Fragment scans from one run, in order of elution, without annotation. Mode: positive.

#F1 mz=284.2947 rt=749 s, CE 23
|Peak m/z|height|
|---|---|
|284.2943|100|

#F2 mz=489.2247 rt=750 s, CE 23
|Peak m/z|height|
|---|---|
|489.2248|100|
|433.2506|2|
|377.1878|2|
|418.9928|1|
|290.3147|1|
|433.6902|1|
|441.0433|1|

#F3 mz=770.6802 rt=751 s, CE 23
|Peak m/z|height|
|---|---|
|770.6754|100|
|369.3519|37|
|228.9732|19|
|228.9586|15|
|82.0183|8|

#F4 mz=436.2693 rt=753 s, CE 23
|Peak m/z|height|
|---|---|
|228.9666|100|
|343.1988|35|
|401.8636|35|
|53.9856|34|
|219.1470|29|

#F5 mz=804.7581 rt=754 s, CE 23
|Peak m/z|height|
|---|---|
|102.1278|100|
|228.9715|37|
|202.0889|30|
|184.0737|24|
|339.3627|21|
|130.9025|21|
|435.6701|21|
|547.9550|20|
|470.8677|19|

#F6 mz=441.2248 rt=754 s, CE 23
|Peak m/z|height|
|---|---|
|441.2243|100|
|228.9686|1|

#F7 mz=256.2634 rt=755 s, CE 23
|Peak m/z|height|
|---|---|
|256.2632|100|

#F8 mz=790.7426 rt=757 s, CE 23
|Peak m/z|height|
|---|---|
|605.5485|100|
|184.0734|17|
|606.5544|12|
|493.3896|8|
|693.2780|7|
|338.7746|7|
|108.9528|6|
|195.1568|6|
|728.2192|6|
|106.0130|6|
|112.1030|6|
|94.8912|5|

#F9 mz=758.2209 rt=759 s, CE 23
|Peak m/z|height|
|---|---|
|299.0614|100|
|429.0887|69|
|503.1070|56|
|355.0693|49|
|415.0363|49|
|359.0289|39|
|281.0510|39|
|184.0734|29|
|239.0953|16|
|221.0847|12|
|149.0451|12|
|341.0189|10|
|758.2234|8|
|295.1033|7|

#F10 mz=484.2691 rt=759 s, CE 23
|Peak m/z|height|
|---|---|
|484.2747|100|
|399.1782|12|
|467.3569|8|
|133.0863|6|
|327.2003|5|
|65.9760|4|
|106.8500|3|
|89.0599|3|
|212.2469|3|

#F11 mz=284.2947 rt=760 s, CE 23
|Peak m/z|height|
|---|---|
|284.2945|100|

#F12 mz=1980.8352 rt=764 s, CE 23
|Peak m/z|height|
|---|---|
|675.6037|100|
|676.6072|51|
|307.2607|7|

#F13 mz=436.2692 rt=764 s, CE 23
|Peak m/z|height|
|---|---|
|228.9726|100|
|69.0733|43|
|162.8248|43|
|344.3291|43|
|244.9858|40|

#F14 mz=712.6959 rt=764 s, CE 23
|Peak m/z|height|
|---|---|
|666.0901|100|
|315.7962|90|
|434.3350|90|
|168.9513|86|
|91.0482|84|
|448.7735|84|
|89.9682|82|
|579.0779|82|
|413.6614|77|

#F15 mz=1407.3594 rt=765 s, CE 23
|Peak m/z|height|
|---|---|
|852.5516|100|
|1093.5109|93|
|370.9275|82|
|171.1889|80|

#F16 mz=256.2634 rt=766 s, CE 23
|Peak m/z|height|
|---|---|
|256.2633|100|

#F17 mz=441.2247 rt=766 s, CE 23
|Peak m/z|height|
|---|---|
|441.2244|100|
|283.9734|1|
|286.7025|1|
|222.7653|1|

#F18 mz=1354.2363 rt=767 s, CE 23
|Peak m/z|height|
|---|---|
|701.6194|100|
|702.6235|98|
|333.2768|14|
|228.9666|13|
|676.6084|11|
|675.6044|9|
|202.0889|6|
|703.6253|6|
|400.4194|4|
|336.2719|3|
|477.2583|3|
|168.1943|3|
|969.5280|3|
|212.0628|3|

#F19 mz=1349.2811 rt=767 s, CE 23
|Peak m/z|height|
|---|---|
|369.3513|100|
|228.9660|36|
|202.0889|33|
|370.3546|30|
|1241.1936|23|
|722.2108|22|
|813.4924|20|
|722.1257|19|

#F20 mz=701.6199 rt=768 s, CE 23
|Peak m/z|height|
|---|---|
|334.2798|100|
|333.2759|44|
|184.0732|37|
|335.2831|35|
|133.0867|13|
|619.4962|10|
|89.0598|10|
|624.6666|8|
|526.8438|8|
|495.3628|7|
|221.9921|7|
|259.2452|7|
|242.8878|7|
|356.8405|7|

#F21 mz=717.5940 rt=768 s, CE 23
|Peak m/z|height|
|---|---|
|228.9710|100|
|184.0735|38|
|167.0958|28|
|216.0242|26|
|619.7289|25|
|207.0658|22|
|249.2392|21|
|121.8623|20|

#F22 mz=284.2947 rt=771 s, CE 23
|Peak m/z|height|
|---|---|
|284.2945|100|

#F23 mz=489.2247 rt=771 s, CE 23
|Peak m/z|height|
|---|---|
|489.2253|100|
|433.2514|3|
|228.9694|2|
|377.1882|2|
|400.9868|1|
|145.8138|1|
|435.7433|1|
|53.9364|1|
|66.0208|1|

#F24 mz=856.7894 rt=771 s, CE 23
|Peak m/z|height|
|---|---|
|102.1277|100|
|674.0350|15|
|389.8002|13|
|645.2317|11|

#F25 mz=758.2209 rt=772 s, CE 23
|Peak m/z|height|
|---|---|
|299.0613|100|
|429.0887|75|
|503.1070|63|
|281.0510|52|
|415.0362|48|
|355.0696|43|
|359.0285|41|
|202.0777|29|
|184.0736|27|
|221.0840|23|
|239.0952|18|
|341.0182|16|
|149.0452|14|
|225.0431|13|

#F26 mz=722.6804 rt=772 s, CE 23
|Peak m/z|height|
|---|---|
|202.0777|100|
|663.4550|44|
|228.9724|33|
|607.3911|22|
|228.9596|22|
|596.3517|19|
|211.1015|19|
|127.9254|17|
|128.9304|17|
|496.8225|16|
|492.0869|16|
|114.8385|16|
|380.9481|16|
|93.0393|15|

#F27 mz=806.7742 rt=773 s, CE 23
|Peak m/z|height|
|---|---|
|202.0777|100|
|102.1280|37|
|228.9612|28|
|123.0681|17|
|133.1233|16|
|626.8510|15|
|160.8641|15|
|146.8378|15|
|403.2615|15|
|462.7778|15|
|196.0569|14|
|109.9666|14|

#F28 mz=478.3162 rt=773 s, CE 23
|Peak m/z|height|
|---|---|
|202.0780|100|
|228.9668|34|
|337.8701|20|
|372.2151|18|
|77.9665|16|
|432.2944|15|
|57.0073|15|
|87.0991|14|
|299.9940|14|

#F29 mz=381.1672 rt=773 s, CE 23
|Peak m/z|height|
|---|---|
|381.1671|100|
|163.2067|1|

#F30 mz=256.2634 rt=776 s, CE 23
|Peak m/z|height|
|---|---|
|256.2631|100|

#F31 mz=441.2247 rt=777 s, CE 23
|Peak m/z|height|
|---|---|
|441.2243|100|
|228.9702|2|

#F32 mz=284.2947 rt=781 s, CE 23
|Peak m/z|height|
|---|---|
|284.2944|100|

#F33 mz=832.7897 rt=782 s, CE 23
|Peak m/z|height|
|---|---|
|355.0694|100|
|102.1277|52|
|299.0612|45|
|356.0711|35|
|415.0371|18|
|281.0513|17|
|221.0844|17|
|429.0895|16|
|239.0949|13|
|228.9588|13|
|228.9726|13|
|359.0307|7|
|626.1088|6|
|176.1487|6|

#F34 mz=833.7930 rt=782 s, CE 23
|Peak m/z|height|
|---|---|
|355.0698|100|
|356.0709|81|
|102.1277|72|
|299.0620|26|
|221.0849|25|
|357.0689|25|
|228.9711|23|
|747.4901|18|
|429.0891|17|
|300.0638|13|
|228.9586|12|
|103.1310|11|
|281.0513|11|
|169.9531|11|

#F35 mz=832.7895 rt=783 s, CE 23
|Peak m/z|height|
|---|---|
|355.0699|100|
|102.1278|83|
|357.0678|77|
|747.4910|68|
|356.0706|64|
|228.9683|36|
|202.0888|35|
|299.0615|34|
|422.9928|24|
|254.0681|24|
|281.0521|24|
|292.8859|24|
|301.0610|23|
|168.9678|21|

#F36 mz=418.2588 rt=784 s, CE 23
|Peak m/z|height|
|---|---|
|228.9643|100|
|374.0620|36|
|302.2970|32|
|320.7202|31|
|61.0425|29|

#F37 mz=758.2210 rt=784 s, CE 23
|Peak m/z|height|
|---|---|
|299.0614|100|
|429.0880|78|
|503.1071|67|
|415.0369|56|
|359.0277|45|
|355.0690|43|
|281.0510|42|
|239.0943|23|
|221.0846|22|
|184.0735|19|
|341.0182|18|
|225.0431|12|
|149.0451|9|
|758.2206|9|

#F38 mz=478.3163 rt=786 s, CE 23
|Peak m/z|height|
|---|---|
|228.9624|100|
|379.8906|36|
|437.0443|35|
|113.0027|33|
|57.9657|32|
|367.9966|31|
|408.0072|29|

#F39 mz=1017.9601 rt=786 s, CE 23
|Peak m/z|height|
|---|---|
|355.0694|100|
|429.0901|61|
|299.0623|55|
|221.0853|45|
|239.0952|32|
|359.0281|32|
|202.0889|26|
|223.0637|24|
|281.0518|23|
|225.0429|22|
|356.0716|22|
|149.0448|21|
|371.1015|16|
|300.0602|16|

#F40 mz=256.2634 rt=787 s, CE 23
|Peak m/z|height|
|---|---|
|256.2631|100|

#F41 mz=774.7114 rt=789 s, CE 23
|Peak m/z|height|
|---|---|
|202.0780|100|
|184.0738|94|
|228.9649|79|
|369.3524|59|
|240.9169|24|
|648.3150|24|
|475.1075|24|
|149.0615|23|
|284.9358|23|
|496.0339|23|
|329.1181|22|
|284.9960|22|
|375.7536|21|
|120.1336|21|

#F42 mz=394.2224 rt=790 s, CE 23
|Peak m/z|height|
|---|---|
|202.0782|100|
|228.9693|59|
|203.0817|26|
|203.1461|22|
|148.1822|20|
|235.9308|19|
|200.0871|19|
|251.7748|18|
|295.3078|17|

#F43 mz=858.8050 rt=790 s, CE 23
|Peak m/z|height|
|---|---|
|202.0778|100|
|102.1278|96|
|228.9688|46|
|183.0868|18|
|338.0446|18|
|768.8019|17|
|184.0728|16|
|708.8460|16|
|140.9857|15|
|403.2535|15|
|165.9515|14|
|126.9460|12|

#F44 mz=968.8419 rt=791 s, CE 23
|Peak m/z|height|
|---|---|
|695.5752|100|
|623.5735|30|
|259.2427|29|
|202.0889|28|
|228.9699|20|
|177.1636|18|
|215.1792|16|
|883.7650|16|
|193.0041|15|
|129.9323|15|
|536.1526|15|
|177.1919|15|
|107.0860|14|

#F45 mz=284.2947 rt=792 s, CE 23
|Peak m/z|height|
|---|---|
|284.2945|100|

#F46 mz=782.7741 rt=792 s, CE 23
|Peak m/z|height|
|---|---|
|102.1278|100|
|228.9581|37|
|228.9727|30|
|509.4561|28|
|723.4937|24|
|184.0736|20|
|392.7088|19|
|656.3084|19|
|617.6160|17|
|574.2694|16|
|382.2135|16|
|87.0958|16|
|294.3377|15|
|262.1073|15|

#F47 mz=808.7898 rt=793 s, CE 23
|Peak m/z|height|
|---|---|
|228.9684|100|
|102.1279|97|
|184.0732|41|
|613.1265|37|
|110.0864|36|
|509.3854|35|
|216.2543|32|
|194.9163|31|
|306.8240|31|
|89.0420|31|
|202.8798|30|
|498.8838|30|
|312.9947|27|

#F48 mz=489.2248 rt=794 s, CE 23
|Peak m/z|height|
|---|---|
|489.2249|100|
|433.2501|2|
|228.9671|2|
|377.1891|1|
|418.9936|1|
|424.1819|1|
|485.0501|1|
|419.7842|1|
|312.9742|1|
|70.9103|1|
|373.2765|1|
|156.0440|1|

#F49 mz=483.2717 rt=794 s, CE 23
|Peak m/z|height|
|---|---|
|399.1778|100|
|89.0598|50|
|228.9590|47|
|133.0864|43|
|467.3564|41|
|228.9718|28|
|321.3101|23|
|54.9396|23|
|107.9668|22|
|127.8663|21|

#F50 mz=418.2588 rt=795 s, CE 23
|Peak m/z|height|
|---|---|
|228.9659|100|
|138.0083|31|
|350.1952|31|
|55.0275|31|
|390.4572|30|
|394.4612|29|

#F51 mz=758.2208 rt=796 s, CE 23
|Peak m/z|height|
|---|---|
|299.0617|100|
|503.1077|67|
|429.0887|66|
|415.0366|50|
|281.0509|45|
|355.0699|43|
|359.0289|32|
|184.0740|20|
|221.0844|19|
|149.0451|15|
|341.0190|15|
|239.0954|12|
|225.0434|9|
|202.0658|9|

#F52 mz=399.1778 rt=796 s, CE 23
|Peak m/z|height|
|---|---|
|399.1776|100|
|134.1174|1|
|116.1067|1|
|380.3521|1|
|228.9641|1|

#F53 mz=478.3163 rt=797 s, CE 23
|Peak m/z|height|
|---|---|
|228.9641|100|
|308.0580|41|
|184.9846|40|
|68.9597|38|
|79.9667|38|
|179.9523|35|
|253.8372|35|
|110.1466|32|

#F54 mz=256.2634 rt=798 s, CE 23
|Peak m/z|height|
|---|---|
|256.2632|100|

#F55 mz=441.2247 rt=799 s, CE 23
|Peak m/z|height|
|---|---|
|441.2243|100|
|228.9685|1|

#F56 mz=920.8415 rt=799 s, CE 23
|Peak m/z|height|
|---|---|
|621.5599|100|
|649.5897|44|
|623.5772|25|
|228.9651|13|
|647.5797|13|
|102.1278|12|
|367.3383|8|
|238.1996|7|
|485.3011|7|
|513.6534|7|
|546.3021|7|
|219.8162|6|

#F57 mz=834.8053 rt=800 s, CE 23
|Peak m/z|height|
|---|---|
|355.0696|100|
|357.0685|71|
|747.4918|70|
|356.0713|67|
|228.9687|54|
|748.4877|36|
|299.0628|32|
|102.1280|26|
|181.9847|23|
|431.0870|21|
|168.2023|21|
|417.0349|19|

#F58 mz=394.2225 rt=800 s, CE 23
|Peak m/z|height|
|---|---|
|228.9730|100|
|228.9576|74|
|202.0658|73|
|264.7991|37|
|386.6863|34|
|234.2926|33|
|297.1047|33|

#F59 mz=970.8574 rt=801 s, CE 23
|Peak m/z|height|
|---|---|
|671.5746|100|
|228.9700|33|
|644.1632|13|
|259.2413|12|
|607.8084|12|
|607.7415|12|
|963.1942|11|
|485.2336|11|
|438.0660|10|

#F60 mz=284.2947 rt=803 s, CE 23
|Peak m/z|height|
|---|---|
|284.2945|100|

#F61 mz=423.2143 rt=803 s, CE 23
|Peak m/z|height|
|---|---|
|423.2139|100|
|228.9694|3|
|89.0599|1|
|188.0086|1|
|270.1732|1|
|332.8510|1|
|102.0431|1|

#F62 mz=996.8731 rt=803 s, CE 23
|Peak m/z|height|
|---|---|
|697.5905|100|
|202.0775|64|
|649.5906|23|
|203.1795|17|
|623.5786|14|
|789.2623|12|
|160.1207|12|
|149.1334|12|
|859.0839|11|
|698.3221|11|
|994.5337|11|
|977.6406|10|

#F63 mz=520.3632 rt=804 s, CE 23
|Peak m/z|height|
|---|---|
|202.0774|100|
|203.0826|29|
|510.2398|19|
|74.0606|18|
|171.9110|16|

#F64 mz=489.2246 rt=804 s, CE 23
|Peak m/z|height|
|---|---|
|489.2254|100|
|202.0776|4|
|228.9688|3|
|433.2511|2|
|377.1877|2|
|400.9840|1|
|56.0245|1|
|94.9884|1|
|351.9324|1|
|211.0416|1|
|265.0794|1|
|124.0319|1|
|421.1461|1|
|331.0579|1|

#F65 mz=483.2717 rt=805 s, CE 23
|Peak m/z|height|
|---|---|
|399.1769|100|
|202.0777|86|
|228.9657|42|
|133.0865|29|
|467.3586|29|
|64.0884|17|
|310.7817|16|
|332.9312|16|
|323.2320|15|
|78.9118|15|
|310.7595|15|
|53.8995|14|

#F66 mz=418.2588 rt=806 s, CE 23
|Peak m/z|height|
|---|---|
|228.9701|100|
|55.0468|64|
|196.8248|62|
|298.0713|60|
|228.9579|55|
|205.8798|53|
|79.9861|48|
|260.0310|48|
|126.0593|48|
|64.8919|47|

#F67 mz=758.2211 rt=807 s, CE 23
|Peak m/z|height|
|---|---|
|299.0615|100|
|429.0884|66|
|281.0510|53|
|503.1063|51|
|355.0702|48|
|415.0363|46|
|359.0280|26|
|221.0844|25|
|184.0732|21|
|341.0191|20|
|149.0453|17|
|239.0953|17|
|295.1031|12|
|225.0429|11|

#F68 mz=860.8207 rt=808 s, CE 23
|Peak m/z|height|
|---|---|
|102.1277|100|
|228.9659|23|
|574.1324|6|
|666.6545|6|
|606.0790|6|
|240.7277|5|

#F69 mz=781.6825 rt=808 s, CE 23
|Peak m/z|height|
|---|---|
|781.6819|100|
|413.3390|12|

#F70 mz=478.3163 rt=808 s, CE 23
|Peak m/z|height|
|---|---|
|228.9682|100|
|136.9028|85|
|224.0417|80|
|276.0693|80|
|329.1674|80|
|153.8053|79|
|50.9115|78|

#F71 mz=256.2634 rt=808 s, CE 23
|Peak m/z|height|
|---|---|
|256.2632|100|

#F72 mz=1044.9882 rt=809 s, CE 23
|Peak m/z|height|
|---|---|
|228.9695|100|
|728.7699|61|
|228.9570|55|
|1001.3654|54|
|120.1494|50|
|746.2941|46|
|153.8088|45|

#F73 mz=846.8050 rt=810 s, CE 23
|Peak m/z|height|
|---|---|
|573.4861|100|
|202.0889|99|
|575.5010|98|
|102.1277|89|
|549.4879|59|
|270.0675|54|
|201.0223|52|
|465.9140|51|
|398.4267|48|
|333.7611|46|

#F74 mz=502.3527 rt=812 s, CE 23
|Peak m/z|height|
|---|---|
|299.0622|100|
|228.9687|96|
|415.0361|60|
|324.2135|59|
|69.0736|50|
|281.0530|50|
|69.9304|47|
|171.8579|46|
|252.8325|45|
|356.7169|45|

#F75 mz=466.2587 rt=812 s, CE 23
|Peak m/z|height|
|---|---|
|177.0099|100|
|215.0383|97|
|176.8481|91|

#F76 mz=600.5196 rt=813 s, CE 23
|Peak m/z|height|
|---|---|
|202.0657|100|
|228.9678|73|
|303.1167|62|
|544.7872|49|
|344.7499|48|

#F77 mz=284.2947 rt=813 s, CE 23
|Peak m/z|height|
|---|---|
|284.2944|100|

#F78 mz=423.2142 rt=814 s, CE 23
|Peak m/z|height|
|---|---|
|423.2140|100|
|228.9678|2|
|89.0596|1|
|133.0856|1|
|73.8916|1|
|206.9069|1|

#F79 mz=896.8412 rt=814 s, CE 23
|Peak m/z|height|
|---|---|
|599.5026|100|
|623.5754|36|
|601.5186|12|
|597.4875|11|
|600.5053|9|
|228.9651|7|
|367.3361|5|
|263.2382|4|
|95.0856|4|
|202.0658|3|
|202.0890|3|

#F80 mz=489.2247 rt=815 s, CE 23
|Peak m/z|height|
|---|---|
|489.2252|100|
|433.2507|2|
|377.1887|2|
|228.9607|1|
|418.9967|1|
|93.1280|1|
|65.0802|1|
|192.7991|1|
|100.9493|1|

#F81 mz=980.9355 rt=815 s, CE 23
|Peak m/z|height|
|---|---|
|246.8305|100|
|103.1311|87|
|232.2860|87|

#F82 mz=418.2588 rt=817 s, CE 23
|Peak m/z|height|
|---|---|
|202.0891|100|
|418.2561|80|
|128.8552|61|
|201.8530|57|
|361.3573|54|
|97.0764|51|
|131.0961|49|
|107.0178|49|
|160.1856|49|
|121.9085|48|

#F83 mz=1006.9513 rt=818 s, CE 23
|Peak m/z|height|
|---|---|
|228.9603|100|
|228.9743|86|
|202.0270|49|
|857.1563|46|
|483.3694|44|
|643.8966|42|
|493.9112|40|
|756.2709|39|
|693.0239|39|
|138.9386|39|
|729.6647|39|
|159.0005|37|

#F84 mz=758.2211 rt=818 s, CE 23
|Peak m/z|height|
|---|---|
|389.3391|100|
|299.0616|96|
|503.1069|61|
|429.0885|55|
|281.0508|51|
|355.0701|46|
|415.0370|44|
|359.0279|33|
|228.9649|18|
|184.0736|17|
|390.3427|16|
|149.0449|15|
|221.0844|15|
|239.0950|14|

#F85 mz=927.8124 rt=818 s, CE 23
|Peak m/z|height|
|---|---|
|927.8124|100|
|645.5563|8|
|671.5724|3|
|305.2445|1|
|202.0891|1|
|616.5692|1|
|316.1460|1|
|520.7462|1|
|614.9052|1|

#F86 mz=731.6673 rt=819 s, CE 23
|Peak m/z|height|
|---|---|
|731.6733|100|
|184.0734|28|
|363.3230|23|
|202.0774|11|
|369.3534|2|
|704.1917|2|
|497.7549|2|
|322.6998|2|
|247.1509|2|
|144.1170|2|

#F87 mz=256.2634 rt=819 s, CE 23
|Peak m/z|height|
|---|---|
|256.2633|100|

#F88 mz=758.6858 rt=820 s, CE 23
|Peak m/z|height|
|---|---|
|758.6854|100|
|389.3391|10|
|390.3426|8|
|299.0618|3|
|503.1068|2|
|429.0886|2|
|355.0701|2|
|359.0285|2|
|415.0373|2|
|281.0515|1|
|370.3564|1|
|221.0844|1|
|239.0954|1|
|184.0732|1|

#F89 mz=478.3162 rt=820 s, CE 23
|Peak m/z|height|
|---|---|
|202.0777|100|
|67.0402|15|
|55.9245|13|
|147.0510|13|

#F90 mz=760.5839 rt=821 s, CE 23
|Peak m/z|height|
|---|---|
|184.0733|100|
|299.0619|32|
|760.5848|22|
|431.0853|22|
|202.0772|19|
|505.1071|18|
|281.0516|16|
|301.0605|14|
|300.0623|14|
|355.0707|12|
|390.3423|12|
|357.0680|11|
|228.9693|10|
|430.0889|10|

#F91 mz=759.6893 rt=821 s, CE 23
|Peak m/z|height|
|---|---|
|759.6887|100|
|390.3423|9|
|299.0612|8|
|389.3393|6|
|202.0775|4|
|391.3442|4|
|504.1071|4|
|430.0881|4|
|184.0733|3|
|429.0876|3|
|300.0623|3|
|355.0712|3|
|359.0279|3|
|416.0363|3|

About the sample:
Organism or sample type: Homo sapiens
MS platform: Thermo Orbitrap Exploris 240
Treatment: mock infection
Strain: HFF-hTERT fibroblasts
Time: 72 hours post infection
Material: cultured fibroblast cells
Run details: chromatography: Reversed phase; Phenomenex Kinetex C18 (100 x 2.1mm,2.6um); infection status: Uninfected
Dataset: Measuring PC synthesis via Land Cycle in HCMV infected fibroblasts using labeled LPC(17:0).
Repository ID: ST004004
